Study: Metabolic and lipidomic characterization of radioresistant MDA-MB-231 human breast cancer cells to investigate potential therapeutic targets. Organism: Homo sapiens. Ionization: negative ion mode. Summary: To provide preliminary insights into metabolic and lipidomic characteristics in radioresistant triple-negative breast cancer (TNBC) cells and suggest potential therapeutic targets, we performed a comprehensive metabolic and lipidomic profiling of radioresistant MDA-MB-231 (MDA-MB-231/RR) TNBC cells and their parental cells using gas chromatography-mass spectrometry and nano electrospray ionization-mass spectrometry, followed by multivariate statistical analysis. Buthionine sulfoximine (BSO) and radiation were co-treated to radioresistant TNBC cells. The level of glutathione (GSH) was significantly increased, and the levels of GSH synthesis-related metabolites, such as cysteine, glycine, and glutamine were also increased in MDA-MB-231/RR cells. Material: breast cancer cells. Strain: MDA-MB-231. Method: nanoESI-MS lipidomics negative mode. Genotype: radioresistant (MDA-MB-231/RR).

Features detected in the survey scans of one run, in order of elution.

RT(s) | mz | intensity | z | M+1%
8 | 722.5 | 3.9e3 | - | -
8 | 624.3 | 3.4e3 | 1 | 57
8 | 766.8 | 3.3e3 | - | -
8 | 863.6 | 5.0e3 | - | -
8 | 1041.5 | 3.7e3 | - | -
8 | 716.5 | 3.4e3 | - | -
8 | 565.7 | 6.7e3 | - | -
8 | 611.8 | 6.6e3 | - | -
8 | 789.6 | 6.3e3 | - | -
8 | 666.2 | 5.9e3 | - | -
8 | 750.5 | 4.4e3 | - | -
8 | 556.9 | 5.3e3 | - | -
8 | 593.4 | 5.0e3 | - | -
8 | 888.6 | 3.7e3 | 1 | 55
8 | 1064.0 | 3.4e3 | - | -
8 | 668.2 | 3.2e3 | - | -
8 | 549.0 | 3.2e3 | - | -
8 | 581.6 | 3.2e3 | - | -
8 | 615.7 | 7.2e3 | - | -
8 | 863.6 | 5.5e3 | - | -
8 | 1066.3 | 4.6e3 | - | -
8 | 814.6 | 3.4e3 | - | -
8 | 1068.5 | 3.1e3 | - | -
8 | 1062.4 | 3.1e3 | - | -
8 | 548.1 | 3.0e3 | - | -
8 | 744.6 | 3.0e3 | - | -
8 | 772.5 | 3.0e3 | - | -
8 | 1097.9 | 2.9e3 | - | -
8 | 596.2 | 6.8e3 | - | -
8 | 580.1 | 5.6e3 | - | -
8 | 807.9 | 7.7e3 | - | -
8 | 885.2 | 5.8e3 | - | -
8 | 535.7 | 5.5e3 | - | -
8 | 550.2 | 4.7e3 | - | -
8 | 630.1 | 3.7e3 | - | -
9 | 536.5 | 8.2e3 | - | -
9 | 587.2 | 7.8e3 | - | -
9 | 558.5 | 6.8e3 | - | -
9 | 592.1 | 6.3e3 | - | -
9 | 590.1 | 5.2e3 | - | -
9 | 550.6 | 4.1e3 | - | -
9 | 549.2 | 4.0e3 | - | -
9 | 1062.5 | 3.9e3 | - | -
9 | 626.3 | 3.6e3 | - | -
9 | 635.9 | 3.5e3 | - | -
9 | 721.5 | 3.2e3 | - | -
9 | 750.7 | 3.2e3 | - | -
9 | 610.5 | 7.8e3 | - | -
9 | 616.2 | 7.4e3 | - | -
9 | 589.7 | 4.5e3 | - | -
9 | 835.7 | 3.7e3 | - | -
9 | 568.1 | 7.8e3 | - | -
9 | 584.0 | 7.7e3 | - | -
9 | 1040.3 | 4.6e3 | - | -
9 | 642.0 | 3.4e3 | - | -
9 | 606.8 | 5.2e3 | - | -
9 | 509.0 | 4.6e3 | - | -
9 | 861.6 | 4.4e3 | - | -
9 | 598.1 | 4.9e3 | - | -
9 | 1065.0 | 3.2e3 | - | -
9 | 747.6 | 7.6e3 | - | -
9 | 818.4 | 6.3e3 | 1 | 67
9 | 640.1 | 4.2e3 | 1 | 67
9 | 640.1 | 3.9e3 | - | -
9 | 629.5 | 3.1e3 | - | -
9 | 608.4 | 7.4e3 | - | -
9 | 560.8 | 6.9e3 | - | -
9 | 595.1 | 6.7e3 | - | -
9 | 832.3 | 4.1e3 | 1 | 73
9 | 556.4 | 3.7e3 | - | -
9 | 1086.1 | 3.4e3 | - | -
10 | 886.6 | 6.7e3 | - | -
10 | 835.6 | 6.4e3 | - | -
10 | 552.0 | 4.7e3 | - | -
10 | 600.0 | 4.1e3 | - | -
10 | 774.5 | 3.3e3 | - | -
10 | 1036.9 | 3.1e3 | - | -
10 | 1076.7 | 2.9e3 | - | -
10 | 784.9 | 5.6e3 | - | -
10 | 790.4 | 5.5e3 | 1 | 63
10 | 764.5 | 3.9e3 | 1 | 74
10 | 628.2 | 3.9e3 | - | -
10 | 632.6 | 3.4e3 | - | -
10 | 722.5 | 3.3e3 | - | -
10 | 831.8 | 3.3e3 | 1 | 77
10 | 617.3 | 3.1e3 | - | -
10 | 592.3 | 6.9e3 | - | -
10 | 889.6 | 3.2e3 | - | -
10 | 773.6 | 3.0e3 | - | -
10 | 635.2 | 2.9e3 | - | -
10 | 511.1 | 4.2e3 | - | -
10 | 608.9 | 7.6e3 | - | -
10 | 718.5 | 7.2e3 | - | -
10 | 581.8 | 5.6e3 | - | -
10 | 745.5 | 3.0e3 | - | -
10 | 587.9 | 5.4e3 | - | -
10 | 550.0 | 4.6e3 | - | -
10 | 810.6 | 3.4e3 | - | -
10 | 509.1 | 5.7e3 | - | -
10 | 567.5 | 5.1e3 | - | -
10 | 579.4 | 4.3e3 | - | -
10 | 615.2 | 4.1e3 | - | -
10 | 591.2 | 3.5e3 | - | -
10 | 776.5 | 3.1e3 | - | -
10 | 820.5 | 2.9e3 | - | -
11 | 558.9 | 6.8e3 | - | -
11 | 582.2 | 6.1e3 | - | -
11 | 595.4 | 5.4e3 | - | -
11 | 567.8 | 4.5e3 | - | -
11 | 642.1 | 3.6e3 | - | -
11 | 1062.8 | 3.1e3 | - | -
11 | 623.9 | 3.1e3 | - | -
11 | 533.7 | 3.0e3 | - | -
11 | 600.8 | 3.1e3 | - | -
11 | 1060.1 | 3.0e3 | - | -
11 | 1034.7 | 3.0e3 | - | -
11 | 1090.3 | 3.0e3 | - | -
11 | 559.0 | 7.0e3 | - | -
11 | 748.6 | 6.8e3 | - | -
11 | 1088.3 | 3.2e3 | - | -
11 | 785.0 | 5.2e3 | - | -
11 | 599.9 | 4.3e3 | - | -
11 | 1038.3 | 3.3e3 | - | -
11 | 624.1 | 3.1e3 | - | -
11 | 609.9 | 7.0e3 | - | -
11 | 582.5 | 5.9e3 | - | -
11 | 789.0 | 7.8e3 | - | -
11 | 595.2 | 6.6e3 | - | -
11 | 534.4 | 5.9e3 | - | -
11 | 581.4 | 4.5e3 | - | -
11 | 775.5 | 4.1e3 | - | -
11 | 886.2 | 3.4e3 | - | -
11 | 746.5 | 3.1e3 | - | -
11 | 767.6 | 2.9e3 | - | -
11 | 578.1 | 7.3e3 | - | -
11 | 608.0 | 6.4e3 | - | -
11 | 538.2 | 5.4e3 | - | -
11 | 593.4 | 4.4e3 | - | -
12 | 749.6 | 4.0e3 | - | -
12 | 1087.7 | 3.2e3 | - | -
12 | 834.0 | 3.2e3 | - | -
12 | 604.9 | 3.1e3 | - | -
12 | 561.0 | 7.7e3 | - | -
12 | 785.2 | 6.2e3 | - | -
12 | 581.9 | 5.0e3 | - | -
12 | 579.1 | 4.5e3 | - | -
12 | 883.7 | 4.3e3 | - | -
12 | 1040.6 | 3.8e3 | - | -
12 | 834.7 | 3.6e3 | - | -
12 | 1031.0 | 3.4e3 | 1 | 82
12 | 764.5 | 3.4e3 | - | -
12 | 1012.1 | 3.3e3 | - | -
12 | 888.6 | 3.2e3 | - | -
12 | 641.0 | 3.0e3 | - | -
12 | 611.8 | 8.2e3 | - | -
12 | 818.5 | 6.5e3 | - | -
12 | 719.6 | 4.7e3 | - | -
12 | 836.4 | 4.6e3 | - | -
12 | 758.2 | 4.2e3 | - | -
12 | 1068.3 | 4.0e3 | - | -
12 | 1043.2 | 3.2e3 | - | -
12 | 1070.6 | 3.2e3 | - | -
12 | 636.2 | 2.9e3 | - | -
12 | 750.6 | 4.9e3 | - | -
12 | 831.7 | 4.3e3 | - | -
12 | 540.1 | 4.3e3 | - | -
12 | 644.1 | 3.5e3 | - | -
12 | 844.4 | 3.4e3 | - | -
12 | 641.2 | 3.3e3 | - | -
12 | 628.0 | 3.2e3 | - | -
12 | 510.0 | 3.0e3 | - | -
12 | 808.5 | 6.1e3 | - | -
12 | 757.9 | 5.9e3 | - | -
12 | 887.6 | 5.7e3 | - | -
12 | 558.5 | 5.4e3 | - | -
12 | 886.7 | 5.3e3 | - | -
12 | 774.6 | 3.8e3 | - | -
12 | 532.9 | 3.4e3 | - | -
12 | 1014.4 | 3.3e3 | - | -
12 | 808.4 | 7.4e3 | - | -
12 | 576.1 | 6.0e3 | - | -
12 | 600.1 | 5.4e3 | - | -
12 | 590.2 | 5.4e3 | - | -
12 | 632.7 | 4.8e3 | - | -
12 | 591.5 | 4.3e3 | - | -
12 | 631.6 | 3.8e3 | - | -
12 | 1062.1 | 3.3e3 | - | -
12 | 553.1 | 3.0e3 | - | -
12 | 644.1 | 2.9e3 | - | -
12 | 666.2 | 5.6e3 | - | -
12 | 632.1 | 4.6e3 | - | -
12 | 804.8 | 2.9e3 | - | -
12 | 582.1 | 6.0e3 | - | -
12 | 607.2 | 5.7e3 | - | -
12 | 550.3 | 4.3e3 | - | -
12 | 593.1 | 4.1e3 | - | -
12 | 598.4 | 3.7e3 | - | -
12 | 791.3 | 3.4e3 | - | -
12 | 783.3 | 3.3e3 | - | -
12 | 1042.6 | 3.0e3 | - | -
13 | 593.7 | 7.1e3 | - | -
13 | 818.2 | 5.2e3 | 1 | 80
13 | 749.5 | 3.6e3 | - | -
13 | 569.5 | 3.6e3 | 1 | 53
13 | 1088.1 | 3.1e3 | - | -
13 | 747.2 | 4.3e3 | - | -
13 | 833.7 | 3.8e3 | - | -
13 | 1060.5 | 3.6e3 | - | -
13 | 641.9 | 3.5e3 | - | -
13 | 639.3 | 3.3e3 | - | -
13 | 569.2 | 4.3e3 | - | -
13 | 510.6 | 4.2e3 | - | -
13 | 833.4 | 3.9e3 | - | -
13 | 1066.3 | 3.9e3 | - | -
13 | 816.3 | 3.1e3 | - | -
13 | 619.1 | 2.9e3 | - | -
13 | 615.6 | 6.3e3 | - | -
13 | 609.3 | 5.9e3 | - | -
13 | 834.4 | 5.3e3 | - | -
13 | 567.4 | 4.6e3 | - | -
13 | 863.6 | 4.5e3 | - | -
13 | 1012.5 | 3.7e3 | - | -
13 | 618.1 | 3.7e3 | - | -
13 | 820.4 | 3.2e3 | - | -
13 | 844.7 | 2.9e3 | - | -
13 | 535.3 | 7.8e3 | - | -
13 | 556.9 | 4.4e3 | - | -
13 | 716.6 | 3.1e3 | - | -
13 | 745.6 | 3.1e3 | - | -
13 | 762.3 | 4.4e3 | - | -
13 | 1088.9 | 3.5e3 | - | -
13 | 766.5 | 3.5e3 | - | -
13 | 836.7 | 4.0e3 | - | -
13 | 593.1 | 3.9e3 | - | -
13 | 1040.6 | 3.8e3 | - | -
13 | 509.6 | 3.0e3 | - | -
13 | 583.0 | 8.0e3 | - | -
13 | 568.2 | 7.4e3 | - | -
13 | 818.3 | 6.3e3 | - | -
13 | 887.6 | 5.7e3 | - | -
13 | 550.1 | 4.3e3 | - | -
13 | 775.6 | 3.9e3 | - | -
13 | 656.1 | 3.3e3 | - | -
13 | 774.3 | 3.2e3 | - | -
13 | 614.6 | 3.2e3 | - | -
13 | 600.4 | 3.2e3 | - | -
14 | 1067.6 | 4.2e3 | - | -
14 | 719.6 | 4.1e3 | 1 | 67
14 | 1063.1 | 3.9e3 | - | -
14 | 1040.7 | 3.7e3 | - | -
14 | 631.9 | 3.6e3 | - | -
14 | 510.1 | 3.4e3 | - | -
14 | 861.8 | 3.3e3 | - | -
14 | 764.5 | 3.3e3 | - | -
14 | 1031.1 | 3.1e3 | - | -
14 | 791.6 | 3.0e3 | - | -
14 | 886.5 | 6.2e3 | - | -
14 | 789.7 | 5.4e3 | - | -
14 | 831.5 | 4.6e3 | - | -
14 | 607.4 | 4.5e3 | - | -
14 | 758.5 | 4.2e3 | - | -
14 | 810.2 | 3.7e3 | - | -
14 | 630.0 | 3.6e3 | - | -
14 | 1086.4 | 3.2e3 | 1 | 88
14 | 565.6 | 7.7e3 | - | -
14 | 552.1 | 4.5e3 | - | -
14 | 1038.6 | 3.2e3 | 1 | 85
14 | 1069.9 | 5.1e3 | - | -
14 | 784.1 | 4.6e3 | - | -
14 | 559.7 | 4.3e3 | - | -
14 | 810.4 | 4.2e3 | - | -
14 | 633.4 | 3.4e3 | - | -
14 | 580.2 | 5.2e3 | - | -
14 | 790.7 | 5.0e3 | - | -
14 | 784.1 | 4.8e3 | - | -
14 | 806.4 | 3.9e3 | - | -
14 | 792.5 | 3.3e3 | - | -
14 | 568.2 | 7.7e3 | - | -
14 | 578.9 | 4.1e3 | - | -
14 | 762.3 | 3.6e3 | - | -
14 | 589.2 | 3.6e3 | - | -
14 | 792.4 | 3.4e3 | - | -
14 | 666.3 | 6.0e3 | - | -
14 | 595.2 | 5.8e3 | - | -
14 | 783.6 | 3.8e3 | - | -
14 | 832.2 | 3.6e3 | - | -
14 | 605.3 | 3.1e3 | - | -
14 | 1028.8 | 3.1e3 | - | -
14 | 1038.7 | 3.1e3 | - | -
14 | 816.4 | 3.0e3 | 1 | 80
14 | 1055.5 | 3.2e3 | - | -
15 | 759.6 | 6.3e3 | - | -
15 | 640.1 | 4.8e3 | - | -
15 | 511.1 | 4.6e3 | - | -
15 | 511.4 | 4.1e3 | - | -
15 | 533.2 | 3.1e3 | - | -
15 | 624.3 | 3.1e3 | - | -
15 | 748.6 | 7.7e3 | - | -
15 | 616.1 | 7.6e3 | - | -
15 | 611.9 | 6.9e3 | - | -
15 | 577.8 | 6.6e3 | - | -
15 | 718.6 | 6.6e3 | 1 | 69
15 | 540.2 | 4.2e3 | - | -
15 | 613.4 | 4.1e3 | - | -
15 | 597.4 | 3.9e3 | - | -
15 | 667.2 | 3.1e3 | - | -
15 | 618.0 | 3.8e3 | - | -
15 | 615.1 | 3.8e3 | - | -
15 | 1065.2 | 3.3e3 | - | -
15 | 1013.5 | 3.0e3 | - | -
15 | 609.9 | 6.1e3 | - | -
15 | 567.3 | 5.7e3 | - | -
15 | 759.1 | 5.1e3 | - | -
15 | 558.8 | 5.1e3 | - | -
15 | 806.9 | 4.9e3 | - | -
15 | 834.3 | 4.8e3 | - | -
15 | 888.6 | 3.8e3 | - | -
15 | 1030.4 | 3.7e3 | - | -
15 | 831.7 | 3.5e3 | - | -
15 | 744.6 | 3.1e3 | - | -
15 | 1037.5 | 3.0e3 | 1 | 102
15 | 790.4 | 5.6e3 | - | -
15 | 789.8 | 5.6e3 | - | -
15 | 804.6 | 4.5e3 | - | -
15 | 557.9 | 3.9e3 | - | -
15 | 1061.1 | 3.0e3 | - | -
15 | 587.1 | 7.8e3 | - | -
15 | 576.2 | 5.3e3 | - | -
15 | 750.6 | 4.2e3 | - | -
15 | 846.4 | 3.3e3 | - | -
15 | 776.5 | 3.2e3 | - | -
15 | 594.7 | 5.4e3 | - | -
15 | 758.0 | 5.3e3 | - | -
15 | 550.2 | 4.8e3 | - | -
15 | 583.4 | 4.4e3 | - | -
15 | 534.1 | 4.0e3 | - | -
15 | 819.3 | 4.0e3 | - | -
15 | 589.8 | 3.9e3 | - | -
15 | 830.5 | 3.4e3 | - | -
15 | 1061.6 | 3.3e3 | - | -
15 | 1030.7 | 3.1e3 | - | -
15 | 1086.9 | 3.0e3 | - | -
15 | 577.3 | 4.3e3 | - | -
15 | 551.1 | 3.7e3 | - | -
15 | 551.4 | 3.4e3 | - | -
15 | 883.5 | 3.3e3 | 1 | 60
16 | 609.9 | 7.2e3 | - | -
16 | 863.6 | 5.6e3 | - | -
16 | 509.2 | 4.8e3 | - | -
16 | 606.7 | 4.6e3 | - | -
16 | 1014.4 | 3.5e3 | - | -
16 | 617.4 | 3.4e3 | - | -
16 | 582.9 | 7.0e3 | - | -
16 | 774.6 | 3.6e3 | - | -
16 | 623.1 | 3.3e3 | - | -
16 | 785.1 | 7.1e3 | - | -
16 | 666.2 | 5.8e3 | - | -
16 | 557.0 | 4.9e3 | - | -
16 | 835.6 | 4.5e3 | - | -
16 | 1043.0 | 3.5e3 | 1 | 66
16 | 1064.2 | 3.2e3 | - | -
16 | 748.6 | 6.7e3 | 1 | 56
16 | 596.4 | 6.1e3 | - | -
16 | 615.5 | 4.8e3 | - | -
16 | 634.2 | 3.3e3 | - | -
16 | 636.1 | 3.1e3 | - | -
16 | 1058.5 | 3.1e3 | - | -
16 | 587.3 | 6.7e3 | - | -
16 | 757.8 | 5.3e3 | 1 | 75
16 | 758.2 | 5.2e3 | - | -
16 | 509.3 | 4.8e3 | - | -
16 | 1040.3 | 4.2e3 | - | -
16 | 774.4 | 3.6e3 | - | -
16 | 783.5 | 3.2e3 | - | -
16 | 606.8 | 7.0e3 | - | -
16 | 589.8 | 4.4e3 | - | -
16 | 534.4 | 4.3e3 | - | -
16 | 667.3 | 3.5e3 | - | -
16 | 1036.3 | 3.2e3 | - | -
16 | 1062.1 | 3.2e3 | - | -
16 | 1060.0 | 3.1e3 | - | -
16 | 840.4 | 3.1e3 | - | -
16 | 578.3 | 6.0e3 | - | -
16 | 575.7 | 3.9e3 | - | -
16 | 832.0 | 3.3e3 | - | -
16 | 642.0 | 3.2e3 | - | -
16 | 746.5 | 3.2e3 | - | -
16 | 1040.1 | 3.1e3 | - | -
16 | 1037.8 | 3.0e3 | - | -
16 | 1014.6 | 3.0e3 | - | -
17 | 559.2 | 6.6e3 | - | -
17 | 819.4 | 5.2e3 | - | -
17 | 766.6 | 4.0e3 | - | -
17 | 551.0 | 3.9e3 | - | -
17 | 1060.7 | 3.2e3 | - | -
17 | 762.0 | 3.1e3 | - | -
17 | 614.1 | 5.9e3 | - | -
17 | 576.1 | 4.7e3 | - | -
17 | 784.3 | 4.4e3 | - | -
17 | 569.1 | 3.5e3 | - | -
